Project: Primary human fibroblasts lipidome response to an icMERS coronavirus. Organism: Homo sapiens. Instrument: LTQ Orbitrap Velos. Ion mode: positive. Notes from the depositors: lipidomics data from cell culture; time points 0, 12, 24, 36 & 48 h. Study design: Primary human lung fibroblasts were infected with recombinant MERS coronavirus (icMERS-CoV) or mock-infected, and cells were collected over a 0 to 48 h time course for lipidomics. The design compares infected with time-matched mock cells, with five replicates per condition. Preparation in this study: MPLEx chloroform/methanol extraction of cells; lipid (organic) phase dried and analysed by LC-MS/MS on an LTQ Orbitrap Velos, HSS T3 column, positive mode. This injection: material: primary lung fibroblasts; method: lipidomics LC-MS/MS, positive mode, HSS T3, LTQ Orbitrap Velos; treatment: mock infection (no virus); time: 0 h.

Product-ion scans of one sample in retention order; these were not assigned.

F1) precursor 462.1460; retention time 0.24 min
{"mz_array": [136.8330, 141.1371, 250.7452, 261.7854, 262.9528, 276.1556, 277.9748, 289.2982, 290.1738, 353.8272, 364.1602, 372.3694, 379.2566, 381.0626, 389.3826, 395.1346, 399.2699, 401.0179, 402.9499, 403.9414, 417.6880, 426.2859, 427.3525, 438.8580, 443.1755, 444.0061, 445.1653, 446.2875], "intensity_array": [4, 4, 4, 6, 4, 4, 4, 5, 5, 5, 4, 5, 5, 8, 4, 4, 6, 5, 9, 4, 4, 5, 8, 6, 6, 14, 100, 9]}

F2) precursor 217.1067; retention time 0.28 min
{"mz_array": [60.9246, 91.0650, 129.0733, 135.9686, 155.0016, 156.0550, 157.9356, 173.0689, 175.1368, 175.9593, 176.9940, 184.9658, 186.1835, 199.1904], "intensity_array": [9, 7, 12, 7, 100, 6, 46, 95, 13, 41, 8, 10, 6, 44]}

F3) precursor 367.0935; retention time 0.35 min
{"mz_array": [137.1831, 139.1141, 148.0146, 159.0648, 160.0737, 174.9119, 193.0152, 207.1778, 223.9832, 238.0193, 245.1854, 247.1876, 265.9187, 281.2324, 285.2773, 288.0064, 309.0130, 311.3080, 324.8705, 326.8613, 339.0245, 340.1516, 349.2094, 350.1070, 357.8909, 363.6717], "intensity_array": [3, 4, 4, 4, 4, 9, 4, 5, 6, 4, 4, 4, 7, 10, 8, 6, 100, 9, 5, 10, 6, 35, 29, 14, 8, 4]}

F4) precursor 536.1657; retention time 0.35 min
{"mz_array": [91.9286, 109.8842, 147.0656, 149.0449, 167.0559, 171.0860, 211.0906, 221.0831, 223.0652, 235.7790, 281.0508, 299.0615, 340.2646, 341.0176, 344.9758, 359.0265, 387.0292, 415.0364], "intensity_array": [5, 6, 10, 49, 6, 6, 6, 11, 10, 6, 100, 84, 6, 14, 22, 14, 5, 52]}

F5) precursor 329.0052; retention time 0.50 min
{"mz_array": [98.9511, 123.0255, 136.9970, 175.0178, 177.0393, 181.0734, 187.0630, 188.9971, 197.0020, 209.0201, 210.0016, 242.7280, 244.9454, 251.0043, 252.9415, 266.1138, 268.1229, 273.0620, 286.1294, 295.2870, 299.1969, 303.2247, 307.7828, 311.3261], "intensity_array": [4, 3, 4, 17, 11, 2, 5, 4, 5, 10, 3, 3, 11, 32, 100, 3, 3, 4, 3, 7, 4, 2, 5, 8]}

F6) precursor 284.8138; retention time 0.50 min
{"mz_array": [114.1081, 136.0256, 149.1423, 153.1957, 157.1049, 165.1861, 178.0741, 185.0550, 187.2195, 195.0659, 196.2161, 201.1657, 211.2264, 222.9457, 224.2093, 225.1321, 229.2423, 239.2567, 242.0658, 243.2602, 243.9534, 249.1934, 254.8719, 267.2178, 268.1166], "intensity_array": [21, 16, 9, 11, 7, 6, 8, 25, 16, 13, 10, 15, 21, 43, 10, 69, 19, 26, 28, 31, 10, 7, 22, 100, 8]}

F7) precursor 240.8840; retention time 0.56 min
{"mz_array": [109.0507, 139.0949, 149.0540, 151.0631, 165.1963, 171.9759, 177.2025, 180.0695, 181.1664, 182.1172, 186.9850, 195.1428, 196.1290, 198.0357, 199.0871, 199.8996, 205.1498, 206.0371, 217.9716, 222.0388, 223.1985], "intensity_array": [16, 7, 10, 7, 5, 10, 6, 17, 32, 7, 13, 14, 4, 10, 10, 12, 8, 8, 4, 9, 100]}

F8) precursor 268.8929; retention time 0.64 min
{"mz_array": [95.0496, 107.9328, 123.9074, 127.0124, 141.0853, 142.0854, 151.0912, 152.1272, 163.1073, 180.1361, 186.9779, 189.1282, 205.1182, 208.2118, 209.2412, 227.1128, 233.2116, 235.0616, 251.2664, 252.2331], "intensity_array": [5, 3, 4, 17, 6, 2, 5, 4, 5, 6, 6, 5, 6, 5, 17, 6, 16, 4, 100, 22]}

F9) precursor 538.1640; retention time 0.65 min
{"mz_array": [281.0423, 281.8612, 283.1685, 301.1447, 439.1254, 478.0964, 501.2606, 503.7585, 505.1043, 507.0066, 512.9350, 520.0183, 521.1402, 522.0162, 526.5723], "intensity_array": [15, 8, 8, 4, 3, 3, 5, 3, 48, 2, 3, 4, 100, 4, 3]}

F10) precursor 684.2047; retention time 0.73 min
{"mz_array": [281.0192, 285.0164, 312.9611, 341.0300, 355.0260, 358.8709, 429.1263, 430.0618, 517.3954, 527.8426, 540.7584, 564.3285, 579.9510, 583.4360, 596.9152, 607.8522, 623.8378, 656.3990, 665.8621, 666.5835, 667.2385, 678.6998], "intensity_array": [4, 3, 2, 11, 15, 2, 100, 3, 4, 3, 4, 2, 7, 4, 3, 6, 8, 2, 6, 8, 2, 4]}

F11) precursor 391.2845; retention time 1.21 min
{"mz_array": [113.0365, 148.9462, 166.9438, 261.1225, 279.0679, 307.2751, 309.8705, 360.8045, 372.7961], "intensity_array": [20, 77, 23, 15, 100, 4, 3, 3, 4]}

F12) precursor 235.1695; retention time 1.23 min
{"mz_array": [105.0959, 118.0539, 128.9995, 133.1308, 139.0567, 141.1771, 164.0955, 175.1966, 177.1918, 178.1772, 179.1832, 191.8647, 193.9542, 199.1599, 207.2363, 217.1879], "intensity_array": [6, 7, 8, 11, 3, 5, 9, 8, 9, 3, 43, 6, 11, 4, 14, 100]}

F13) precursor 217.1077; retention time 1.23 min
{"mz_array": [111.0193, 125.0153, 129.0852, 129.9932, 133.1317, 155.0293, 156.0097, 157.0778, 158.1360, 173.0423, 175.1001, 175.9615, 199.1078], "intensity_array": [13, 10, 17, 11, 3, 54, 3, 11, 10, 86, 5, 30, 100]}

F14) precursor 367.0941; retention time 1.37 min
{"mz_array": [93.0203, 123.0374, 125.1251, 129.0968, 161.0911, 193.2280, 255.2596, 264.9861, 275.2097, 283.2549, 284.8186, 285.8895, 290.1287, 300.8206, 307.2724, 308.1871, 309.0501, 311.2885, 322.9488, 325.9620, 340.0663, 348.0148, 349.0061], "intensity_array": [3, 2, 2, 2, 4, 6, 6, 5, 2, 6, 3, 5, 5, 3, 3, 6, 100, 7, 10, 3, 52, 7, 24]}

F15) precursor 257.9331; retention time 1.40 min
{"mz_array": [146.1835, 147.1196, 198.8963, 212.9961, 216.0103, 217.1813, 229.1542, 241.2142], "intensity_array": [15, 13, 15, 5, 27, 34, 7, 100]}

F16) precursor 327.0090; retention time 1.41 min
{"mz_array": [133.0253, 174.8870, 242.8631, 250.2203, 250.9506, 251.7524, 265.2821, 279.2651, 281.3035, 309.1932], "intensity_array": [5, 16, 2, 8, 100, 3, 3, 2, 5, 5]}

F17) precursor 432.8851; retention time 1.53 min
{"mz_array": [111.1197, 127.0135, 181.1628, 208.9374, 211.1144, 232.1544, 275.1888, 285.0079, 288.9787, 307.2127, 319.0683, 321.0226, 322.9790, 340.2619, 345.1063, 347.1271, 348.1037, 349.0147, 351.2714, 352.0185, 354.3596, 361.0536, 370.1584, 373.1139, 389.6521, 406.9189, 415.3719, 416.5118], "intensity_array": [6, 5, 4, 14, 25, 6, 12, 5, 8, 9, 17, 100, 87, 5, 8, 5, 5, 5, 10, 6, 5, 11, 6, 7, 7, 8, 62, 11]}

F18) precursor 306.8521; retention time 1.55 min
{"mz_array": [99.0482, 111.1495, 123.1192, 128.8845, 151.1941, 153.0930, 156.9227, 224.9061, 247.1450, 249.0766, 251.1336, 263.0963, 265.0548, 266.0463, 270.2545, 276.3199, 277.8499, 280.9399, 281.8153, 288.2672, 289.1209, 290.0956], "intensity_array": [32, 12, 15, 32, 10, 17, 9, 30, 100, 37, 5, 49, 29, 9, 6, 7, 9, 9, 15, 32, 54, 27]}

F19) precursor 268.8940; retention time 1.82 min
{"mz_array": [101.0788, 111.1209, 123.1198, 153.0867, 159.1776, 160.8225, 165.1681, 184.8815, 207.2292, 209.0190, 226.1398, 233.0877, 237.2990, 251.1332, 252.2809, 252.9032], "intensity_array": [6, 9, 12, 7, 5, 5, 3, 4, 5, 12, 5, 9, 11, 100, 7, 4]}

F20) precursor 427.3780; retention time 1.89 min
{"mz_array": [128.9933, 185.0951, 203.1202, 269.1652, 287.1642, 314.0326, 315.3209, 340.1188, 366.8691, 368.0019, 382.9537, 400.9418, 408.9087, 410.0428], "intensity_array": [17, 14, 2, 100, 14, 3, 27, 3, 3, 2, 2, 4, 8, 7]}

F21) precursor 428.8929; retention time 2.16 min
{"mz_array": [99.0710, 129.0717, 139.0800, 142.0396, 208.7841, 265.1688, 270.2565, 287.1624, 315.1888, 316.1815, 317.2967, 318.9687, 341.0493, 343.0649, 344.0734, 359.1744, 366.0031, 367.0356, 369.0791, 370.9636, 372.2628, 373.2606, 383.3366, 384.4122, 393.2659, 402.0311, 409.0326, 410.9091], "intensity_array": [6, 12, 4, 3, 8, 6, 22, 6, 4, 6, 3, 100, 83, 6, 5, 15, 4, 3, 7, 8, 4, 4, 3, 6, 4, 14, 4, 14]}

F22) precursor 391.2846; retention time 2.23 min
{"mz_array": [112.9997, 148.9205, 166.9672, 260.9739, 279.0625, 307.0108, 373.0855, 374.0769], "intensity_array": [28, 100, 27, 18, 99, 5, 4, 2]}

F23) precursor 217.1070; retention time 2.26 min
{"mz_array": [55.0571, 83.0334, 95.1164, 141.0192, 147.1722, 155.0817, 157.0446, 158.1935, 173.1569, 176.0322, 176.9201, 185.9855, 199.2089], "intensity_array": [3, 7, 5, 5, 9, 80, 13, 7, 49, 19, 5, 5, 100]}

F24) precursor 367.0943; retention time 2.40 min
{"mz_array": [129.0816, 209.1874, 219.1999, 255.1610, 275.3450, 279.0386, 281.1734, 284.9548, 297.3495, 306.0248, 308.1045, 309.1353, 322.9971, 340.2097, 347.4290, 364.9393], "intensity_array": [3, 3, 2, 2, 5, 3, 6, 3, 4, 2, 9, 100, 5, 39, 4, 3]}

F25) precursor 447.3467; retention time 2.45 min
{"mz_array": [85.0883, 99.1267, 124.0464, 141.0691, 149.0010, 239.9287, 264.9761, 289.2038, 305.7336, 307.3552, 328.0522, 363.0288, 365.9637, 371.1505, 375.7804, 377.0868, 384.0169, 384.8931, 387.0001, 389.8842, 402.1928, 402.9767, 409.9462, 411.0671, 420.9714, 429.1393, 430.3564, 431.2105], "intensity_array": [12, 22, 6, 73, 4, 3, 3, 100, 2, 21, 3, 5, 8, 3, 3, 8, 6, 6, 9, 7, 5, 6, 11, 16, 6, 45, 10, 85]}

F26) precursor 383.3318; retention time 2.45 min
{"mz_array": [120.9679, 123.0416, 157.1057, 175.1913, 219.0287, 251.2806, 264.9354, 267.1361, 285.9822, 290.0569, 295.1292, 297.9662, 298.8870, 301.8619, 303.2599, 309.3137, 311.9510, 320.7737, 322.8633, 325.1530, 327.1596, 341.8274, 342.8018, 346.8846, 355.2856, 356.8601, 365.1364, 366.3742], "intensity_array": [17, 20, 20, 31, 9, 15, 17, 34, 12, 10, 43, 33, 33, 16, 11, 15, 27, 70, 46, 8, 76, 24, 10, 24, 34, 15, 100, 30]}

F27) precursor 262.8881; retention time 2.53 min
{"mz_array": [142.9385, 164.9204, 262.8874], "intensity_array": [40, 100, 10]}

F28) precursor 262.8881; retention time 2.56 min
{"mz_array": [101.0091, 132.0157, 140.9623, 142.8600, 164.8909, 207.1360, 217.0933, 219.0866, 219.8784, 221.9402, 244.1283, 245.0129], "intensity_array": [3, 8, 10, 7, 100, 13, 6, 10, 2, 5, 9, 32]}

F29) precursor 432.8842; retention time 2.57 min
{"mz_array": [85.1046, 169.0640, 189.9917, 208.9571, 211.0558, 291.2339, 303.0116, 318.9559, 320.9966, 322.9440, 337.0599, 342.3421, 344.2893, 345.1300, 350.0866, 351.1100, 360.9897, 369.2607, 370.3509, 372.9205, 375.3608, 391.9349, 399.1907, 405.1326, 414.7768, 415.4742, 416.3537, 417.2304], "intensity_array": [13, 6, 8, 11, 15, 11, 8, 9, 100, 94, 5, 6, 10, 10, 9, 6, 11, 5, 9, 13, 5, 5, 4, 8, 42, 86, 12, 7]}

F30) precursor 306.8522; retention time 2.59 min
{"mz_array": [115.0927, 122.9821, 142.9228, 145.1488, 149.0105, 152.9374, 163.0310, 169.8483, 177.1568, 180.0130, 207.0369, 214.1301, 215.1099, 226.9762, 227.9303, 235.0750, 246.9993, 249.1581, 251.3181, 261.0968, 261.9480, 263.0520, 271.2335, 275.1163, 283.7364, 288.2638, 289.1905, 290.3242], "intensity_array": [11, 12, 8, 17, 15, 21, 8, 22, 11, 9, 20, 34, 17, 10, 10, 65, 28, 9, 9, 20, 23, 60, 15, 41, 27, 15, 100, 38]}
